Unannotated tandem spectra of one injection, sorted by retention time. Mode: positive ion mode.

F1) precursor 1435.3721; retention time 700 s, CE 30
230.747 14
304.199 70
369.350 31
370.355 100
371.358 30
425.070 16
603.337 18
711.081 21
960.059 14
1014.085 16

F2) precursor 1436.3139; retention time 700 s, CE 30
81.069 2
147.117 3
304.204 7
361.308 24
362.311 7
369.352 5
729.651 91
730.654 100

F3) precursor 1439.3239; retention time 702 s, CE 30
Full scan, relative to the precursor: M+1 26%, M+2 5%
304.199 49
304.232 22
526.750 22
711.039 25
730.649 87
731.652 100
732.666 28
961.010 20
1111.071 18

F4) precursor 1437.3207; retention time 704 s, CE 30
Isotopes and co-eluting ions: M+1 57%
76.106 4
84.079 3
136.878 4
139.148 3
182.887 3
304.190 8
304.230 7
361.310 22
729.652 100
730.656 98
871.306 3

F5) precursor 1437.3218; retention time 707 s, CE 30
79.948 13
121.055 14
168.096 14
273.040 14
304.227 59
379.780 18
729.648 90
730.645 100
1245.069 19

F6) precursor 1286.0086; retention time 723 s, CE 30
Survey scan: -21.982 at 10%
108.955 2
124.861 3
142.884 3
250.988 2
304.217 9
520.728 2
711.097 3
917.662 67
917.860 3
1286.005 100

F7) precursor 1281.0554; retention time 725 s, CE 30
161.132 35
180.829 27
197.081 38
304.215 100
369.352 90
390.407 26
401.985 22
641.963 26

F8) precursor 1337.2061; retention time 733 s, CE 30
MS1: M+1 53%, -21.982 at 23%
90.059 4
121.085 3
125.057 3
133.968 3
290.343 4
304.197 7
304.231 6
718.386 3
893.865 4
1337.211 100

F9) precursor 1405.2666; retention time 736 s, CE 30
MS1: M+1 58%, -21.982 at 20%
73.991 3
95.073 4
163.114 3
280.986 4
304.219 17
556.882 4
648.476 4
804.838 4
1405.268 100

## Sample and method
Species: Homo sapiens
MS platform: Thermo Q Exactive HF hybrid Orbitrap
Study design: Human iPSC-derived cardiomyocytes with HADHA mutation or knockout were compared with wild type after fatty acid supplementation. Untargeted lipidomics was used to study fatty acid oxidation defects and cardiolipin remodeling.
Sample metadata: mass range: highmz; treatment: fatty acid supplementation; genotype: HADHA mutant; time: 6 days; material: iPSC-derived cardiomyocytes; method: reversed phase C18, positive mode
Title: TFPa/HADHA is required for fatty acid beta-oxidation and cardiolipin re-modeling in human cardiomyocytes (part-I)
